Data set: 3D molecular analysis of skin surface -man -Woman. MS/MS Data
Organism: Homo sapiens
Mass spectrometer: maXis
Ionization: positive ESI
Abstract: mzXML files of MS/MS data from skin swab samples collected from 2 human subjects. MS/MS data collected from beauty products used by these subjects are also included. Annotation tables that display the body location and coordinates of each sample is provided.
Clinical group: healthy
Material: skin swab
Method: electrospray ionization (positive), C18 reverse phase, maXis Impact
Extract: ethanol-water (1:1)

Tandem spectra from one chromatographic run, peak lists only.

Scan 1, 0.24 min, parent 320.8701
98.9837:33
107.0153:37
122.9366:50
134.9014:35
167.9983:33
171.0145:35
209.0335:34
214.9435:69
237.0738:35
252.0521:34
252.9117:100
257.0175:35
262.0441:58
267.0241:36
277.9925:41
281.0952:33
295.9827:38
296.0135:48

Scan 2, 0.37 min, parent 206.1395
102.0513:10
111.9886:12
141.0150:9
144.9605:10
147.0478:12
149.0140:8
158.1133:8
159.0732:10
161.0977:11
162.1066:10
163.0054:9
168.0339:12
170.1196:9
184.0202:14
188.0538:9
188.1288:10
204.0624:9
206.1367:100

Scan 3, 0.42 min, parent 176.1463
91.0881:20
98.0917:23
105.0689:19
118.1017:19
120.1081:52
124.1109:30
129.1135:100
138.1200:72
138.9993:19
141.0860:20
141.1415:21
149.0092:22
158.1183:19
159.0768:67
159.1216:21
160.0713:26
167.1399:21
170.0600:24

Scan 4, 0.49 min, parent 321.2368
102.0552:49
120.0887:54
149.0235:48
151.0859:53
160.9889:68
190.8751:49
225.1132:47
226.8844:57
227.1363:58
228.9675:77
229.9795:54
253.0200:51
265.2443:49
267.0950:44
284.1214:51
306.1390:100
319.1086:44
319.2239:52

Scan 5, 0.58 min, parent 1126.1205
132.0767:31
188.0692:50
189.0675:26
205.0943:100
206.1034:37
268.1110:29
505.9976:34
605.9222:34
686.8229:23
709.7513:35
831.3308:33
861.0807:22
895.2794:28
914.1351:21
922.0133:46
922.5181:26
1032.4127:22
1037.1886:22

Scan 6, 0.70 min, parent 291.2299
100.0745:12
102.0914:11
112.1064:11
120.0604:11
123.0444:8
142.1212:15
160.1330:100
161.0599:10
161.1378:10
179.0753:9
180.0727:9
184.1171:7
229.1141:12
245.0649:10
248.9904:6
256.1637:8
273.2195:20
274.2127:6

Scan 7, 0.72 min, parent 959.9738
260.1256:31
290.1411:42
366.1110:45
415.0588:30
460.7542:21
539.2006:36
548.9442:34
572.6773:32
582.6791:26
593.7466:19
680.9262:27
739.7311:33
746.6377:32
804.7720:22
930.4899:25
939.0632:23
950.0544:23
959.9641:100

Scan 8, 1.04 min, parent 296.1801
115.0014:52
160.1324:38
161.1335:44
181.0839:33
183.0927:79
188.0621:39
189.1280:43
205.0102:68
207.1644:43
221.9744:34
235.0507:48
237.0381:39
239.2355:39
244.0041:39
245.9759:32
278.1190:39
293.2309:37
294.2455:100

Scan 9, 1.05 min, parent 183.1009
97.9656:13
120.1085:33
123.0511:22
124.0466:17
132.9610:29
137.0539:16
137.9056:3
141.9589:28
142.0377:4
142.9642:20
143.9726:26
155.0675:26
167.0704:31
169.0492:25
183.0990:100

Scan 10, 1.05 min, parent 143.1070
84.9883:42
107.0837:40
109.0429:62
126.0473:47
126.1009:100
128.9596:38
141.0717:59
141.0906:25

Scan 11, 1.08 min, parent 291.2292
100.0746:8
105.0750:12
112.0729:11
144.1016:13
144.8264:14
145.0947:14
160.0133:17
160.1311:100
181.0491:13
210.9107:14
226.9566:8
229.1102:8
235.1330:11
249.0442:8
251.0362:9
274.2263:17
275.2291:9
289.2165:8

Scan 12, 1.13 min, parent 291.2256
102.0916:15
114.0876:18
131.0098:26
134.1064:13
139.0391:15
140.1089:26
144.8911:15
147.0382:13
160.1330:100
161.0623:13
161.1367:15
163.8500:14
169.0907:15
172.8064:17
253.0425:15
256.8972:16
273.2188:25
291.2240:20

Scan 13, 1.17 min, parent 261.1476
116.1031:96
132.0768:58
132.1020:74
185.9882:64
188.9501:75
198.1138:83
199.1149:77
218.9309:53
223.0431:91
233.1598:91
241.1061:57
244.8100:15
244.9003:51
250.1668:100

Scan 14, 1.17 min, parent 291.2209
95.8595:15
102.0916:16
109.0908:18
142.1268:33
158.0783:16
160.1318:100
160.1594:16
161.1356:14
177.0918:21
179.0277:13
189.0076:17
193.0842:16
207.1215:14
222.1108:24
245.0778:15
253.0489:17
273.2145:16
289.1151:12

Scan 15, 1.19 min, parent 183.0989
93.0568:24
97.9655:28
123.0357:14
123.0776:23
140.9605:17
141.9546:28
142.9595:28
143.0404:26
147.1202:17
153.9592:22
165.0546:25
165.0955:33
181.0730:55
181.0999:36
181.1320:22
183.0975:100

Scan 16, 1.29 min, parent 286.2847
116.9302:30
152.0368:55
160.9841:47
192.9680:59
221.0355:62
225.1166:48
225.2211:32
225.2629:40
229.0723:41
243.2276:39
251.1309:45
257.2498:100
259.8018:36
267.1963:34
284.1454:59
286.2868:70

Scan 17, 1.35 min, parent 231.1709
115.9529:49
124.0487:52
125.0994:56
128.9528:57
129.0907:56
132.0985:57
158.0556:63
172.0196:53
185.1594:59
190.9621:79
195.1052:69
197.0755:49
212.1262:56
229.0751:65
229.1152:100
229.1438:49
229.2114:57
231.1708:56

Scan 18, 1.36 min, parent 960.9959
93.0145:100
297.1457:73
441.8858:43
544.3700:65
548.8927:44
682.9112:71
733.6216:62
742.6783:30
744.3607:46
786.0309:52
800.3966:32
828.7674:48
842.7192:59
958.0084:36

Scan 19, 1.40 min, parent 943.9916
512.6630:23
669.9357:23
728.7629:23
775.3220:14
782.8768:24
789.8472:15
794.9059:18
802.3973:18
830.0692:22
943.9796:100

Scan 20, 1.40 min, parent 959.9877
413.2608:25
575.9637:30
645.7469:28
707.4047:46
785.9480:19
811.8395:23
817.5369:25
851.8148:27
862.7345:4
900.3126:12
916.8091:24
958.0092:19
959.9756:100

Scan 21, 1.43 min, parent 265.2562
149.0140:77
173.0157:35
174.9899:89
203.0460:60
205.0331:100
205.9917:77
223.1323:75
223.9178:60
226.9627:81
247.1321:79
263.1227:58

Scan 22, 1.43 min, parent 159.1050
112.0287:100
113.9601:35
114.9672:38
116.9754:40
129.9538:35
141.0883:44
141.9560:36
142.0947:37
157.0765:40

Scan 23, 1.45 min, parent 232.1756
76.0745:28
120.1085:27
123.0445:25
126.9560:27
132.1028:55
146.0479:27
147.0622:27
161.9626:27
174.9871:30
190.9626:100
192.9940:33
193.1180:36
198.1442:40
216.9798:24
221.0027:28
230.1588:29
230.2091:28
232.1728:64

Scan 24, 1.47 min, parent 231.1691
97.0634:38
114.9671:28
116.0687:29
116.9666:28
144.9604:32
146.8523:31
147.9904:32
169.0439:32
188.1028:29
194.8717:33
206.9923:35
211.0463:34
212.0479:31
216.9943:31
229.0148:31
229.0804:29
229.1594:39
231.1705:100

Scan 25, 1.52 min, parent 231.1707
116.0739:20
130.9972:16
144.9893:16
153.1308:16
154.9784:16
170.0704:20
173.1467:16
173.9253:17
186.9933:18
189.9143:17
191.9686:19
201.0093:16
207.9582:17
223.1026:16
229.0368:21
229.1567:28
229.2200:21
231.1687:100

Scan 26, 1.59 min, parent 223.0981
100.0210:80
131.0063:84
141.9645:92
159.9656:80
184.9772:80
223.0953:100

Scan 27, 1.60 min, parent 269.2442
126.9588:43
134.8496:23
138.0320:31
139.0415:22
140.1113:35
198.9745:22
203.0602:25
206.1174:32
221.0444:20
227.0197:23
228.9640:23
229.2019:25
234.0602:20
235.0874:25
237.1424:22
251.2319:23
267.1562:100

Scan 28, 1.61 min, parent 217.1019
128.9100:32
128.9868:22
131.9807:17
137.0982:27
161.1634:28
164.9141:28
174.9907:35
176.9223:22
180.8992:23
183.1008:21
195.1276:34
195.9597:34
196.0628:27
199.0883:22
199.1289:20
201.1193:34
215.1253:16
217.1032:100

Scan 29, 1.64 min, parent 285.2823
111.1121:49
112.0244:65
118.0627:52
125.0594:45
137.0656:43
137.1331:42
147.0792:52
164.9805:43
177.1129:62
177.1659:53
187.1107:46
193.9987:55
195.1776:53
197.0784:49
225.1078:48
243.2337:57
257.2452:51
285.2797:100

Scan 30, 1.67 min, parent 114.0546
107.0261:22
110.0678:80
111.9507:100
112.0476:100
114.0536:80

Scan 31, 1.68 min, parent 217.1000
121.0591:14
125.0571:20
128.0549:14
128.9867:17
130.9993:15
144.0795:54
174.0459:16
176.9963:16
177.0134:14
183.1060:17
192.9983:10
198.1050:13
200.9527:14
201.0063:15
217.1023:100

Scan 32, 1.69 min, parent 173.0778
106.9910:13
114.0960:23
116.0194:40
116.9753:24
130.0104:19
130.0580:33
130.1216:28
130.9971:31
146.1153:26
154.9312:21
164.9855:23
171.0683:25
173.0785:100

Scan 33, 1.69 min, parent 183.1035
95.0098:47
97.9677:28
113.1287:42
128.9844:46
133.0230:42
137.0584:36
137.1144:51
140.0405:31
141.9574:100
143.9558:45
163.1171:30
163.1450:45
164.9625:34
166.0019:40
181.0826:16
181.1668:37

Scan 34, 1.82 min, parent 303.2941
121.0964:36
123.1174:49
134.8888:6
137.0576:100
186.0941:36
207.0413:36
226.0701:54
232.9957:39
241.1000:36
244.9937:41
257.0791:14
262.2873:33
285.2804:68
286.0608:32
291.1049:61

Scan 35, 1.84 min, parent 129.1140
110.0615:100

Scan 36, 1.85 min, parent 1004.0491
164.9217:47
300.8315:37
345.9406:47
391.8207:37
417.0197:40
448.7358:35
501.1432:35
575.8394:48
676.9180:35
722.0305:42
744.9315:69
752.0040:34
774.8842:27
775.5714:31
780.7120:35
905.3475:56
943.9881:100
944.9906:83

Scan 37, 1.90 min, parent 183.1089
95.0448:78
97.9636:60
105.0709:76
120.8753:79
123.0755:78
125.0583:63
137.0912:83
140.9724:63
141.9574:68
142.0520:73
142.9595:30
144.0300:60
159.9781:54
165.0547:57
165.0879:87
181.0464:21
181.0679:100

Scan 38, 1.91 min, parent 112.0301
89.5030:81
99.4326:44
99.5299:100
101.9729:12

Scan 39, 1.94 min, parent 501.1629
152.9903:22
218.8983:21
244.0879:14
294.9987:25
300.9108:25
303.1069:20
316.0872:19
327.0429:25
357.1381:9
368.9994:16
385.9612:23
414.0580:12
469.9673:19
492.2282:17
495.9042:19
501.1583:100

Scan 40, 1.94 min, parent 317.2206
99.0400:35
112.9912:42
137.8519:44
158.2058:51
170.0573:45
183.8174:32
197.0784:36
211.0725:36
227.0132:46
259.0964:35
261.1506:36
262.9741:62
272.1178:56
295.1458:45
297.0635:43
300.0759:27
315.2325:100
317.2171:39

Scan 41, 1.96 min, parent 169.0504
109.0263:21
110.9821:20
124.0178:21
130.0059:25
139.0743:16
141.0517:20
143.9893:21
149.9629:18
151.0959:35
153.0470:16
167.0755:13
167.1069:19
169.0470:100

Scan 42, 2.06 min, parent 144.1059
104.0089:27
129.1143:100
144.1026:87

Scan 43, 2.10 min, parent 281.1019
127.0369:52
133.0851:53
158.9603:42
167.0345:42
177.1156:47
200.9980:39
221.0307:56
221.0828:100
222.0842:55
236.0954:45
237.0229:51
237.2251:40
259.0581:46
265.1376:41
267.1475:41
268.0774:51
269.0669:44
279.0824:46

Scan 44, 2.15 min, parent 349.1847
106.8635:27
110.0341:37
110.9360:28
111.0430:27
125.0566:27
139.0439:27
144.0945:32
153.0553:48
154.0648:44
155.0627:31
185.0790:100
186.0887:37
187.0809:31
254.9393:28
259.0709:50
273.0248:38
291.1049:27
318.1180:31

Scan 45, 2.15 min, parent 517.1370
111.0996:25
129.1541:46
223.1085:29
237.0474:27
252.1791:36
255.0187:27
283.3408:44
297.1323:35
324.1272:31
331.8329:27
343.1112:35
350.0208:48
353.0880:33
367.1402:35
371.1628:50
387.2763:34
459.2180:28
517.1333:100

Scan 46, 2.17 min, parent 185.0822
97.0616:31
99.0402:36
110.0386:45
111.0430:32
113.9602:59
115.0356:36
123.9846:32
138.9290:31
141.9560:38
153.0528:100
154.0621:87
165.0871:52
167.0191:39
167.1066:30
169.0843:37
183.0683:38
183.0982:33
183.1440:40

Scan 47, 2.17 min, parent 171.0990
110.9738:46
114.0898:36
125.0573:30
126.0496:11
130.9608:27
151.0716:26
152.0614:27
154.1348:23
171.0971:100

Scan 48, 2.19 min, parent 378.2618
85.0471:30
175.0741:26
194.0865:28
199.1321:72
214.0379:25
215.1370:25
224.9494:23
235.1117:28
257.0791:29
275.0311:27
282.0993:23
286.7815:32
287.1018:21
304.0433:29
318.2281:100
338.8116:28
376.1175:26
378.2610:79

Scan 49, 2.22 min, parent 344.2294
110.0365:26
125.0577:11
132.0700:12
133.0859:12
139.0386:12
152.0761:11
164.9883:12
166.0636:12
180.0811:11
183.1385:16
185.0800:100
207.0986:11
221.1361:11
228.1245:11
243.0290:12
293.2085:14
327.2006:32
328.2047:13

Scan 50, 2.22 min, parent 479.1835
137.0540:39
154.0681:50
166.0585:33
183.0739:38
185.0777:77
209.0814:62
227.0978:55
252.1054:36
257.1398:33
281.1046:100
283.1533:37
293.1050:34
294.1110:38
299.1106:66
317.1392:40
412.1047:47
419.0626:33
474.8990:42

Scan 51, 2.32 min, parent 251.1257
91.0539:13
92.9571:4
150.9273:9
151.0569:4
171.1023:8
177.9908:10
189.0077:16
193.0842:14
199.8345:11
207.0042:8
208.0736:5
232.0853:9
232.9654:5
235.1210:12
239.0556:6
251.1230:100

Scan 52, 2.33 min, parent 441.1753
113.0252:19
163.0385:25
167.0808:21
174.9926:19
223.1027:21
246.0759:20
253.0965:22
281.0942:24
283.1339:19
289.1964:20
308.9491:23
345.0716:19
360.2556:20
364.6545:17
369.0457:20
439.2006:21
439.3299:18
441.1727:100

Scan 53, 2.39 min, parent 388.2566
113.0082:7
177.1117:15
189.0568:9
208.1424:7
211.1362:9
237.0381:7
239.1478:12
254.1486:10
291.0505:9
296.0595:8
312.9884:7
327.2023:7
342.0760:8
346.1480:7
371.2281:100
372.2339:21
386.1921:9
388.2552:23

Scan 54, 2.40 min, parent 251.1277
98.9965:66
113.9601:66
147.1130:59
149.9459:28
163.0740:59
208.0648:61
220.0808:48
226.1479:69
233.1172:73
233.2448:100
249.1071:62

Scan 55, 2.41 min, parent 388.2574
113.0599:12
133.0862:30
154.9313:13
161.1330:14
167.0344:13
177.1134:16
207.1383:45
208.1337:18
209.1579:14
225.1534:36
265.1634:18
270.7178:13
370.3923:12
371.1112:12
371.2261:100
372.2334:44
373.2325:17
388.2561:24

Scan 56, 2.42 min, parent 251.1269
119.8818:60
123.0269:53
143.0142:59
147.1130:56
161.0320:59
181.9258:64
189.0020:71
191.1091:74
203.0402:46
206.0402:57
217.1411:76
219.1841:69
221.0324:69
231.7730:57
232.0791:76
235.0964:80
249.0693:67
249.1146:100

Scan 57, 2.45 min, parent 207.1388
119.0790:85
123.0786:91
126.0941:89
149.0989:100
161.0900:73
163.1654:62
164.1022:38
169.0647:78
185.9853:98
204.9360:65

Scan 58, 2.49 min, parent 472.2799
167.0343:38
195.1219:41
195.1525:49
234.0829:38
243.0877:43
243.1281:74
245.0745:39
281.1239:40
305.1615:59
344.1808:46
378.0766:40
389.1734:43
418.0483:45
444.7689:44
455.2466:100
456.2556:56
470.1484:39
470.3383:40

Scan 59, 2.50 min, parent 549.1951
110.0677:17
137.0609:23
168.0647:16
189.0539:30
220.0718:17
261.0894:17
305.1720:18
307.0836:23
307.1882:17
330.1453:19
332.2423:16
464.6669:19
466.9477:16
505.6170:19
508.9789:15
519.8434:28
527.4852:17
549.1921:100

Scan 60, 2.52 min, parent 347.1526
103.0510:33
121.0351:38
177.0944:33
178.0730:38
181.0849:37
185.1017:36
194.0921:33
196.0517:38
207.0556:33
207.0792:35
211.0736:74
218.0836:35
229.8561:39
271.0888:59
294.1245:36
297.0637:37
309.1344:33
311.1270:100
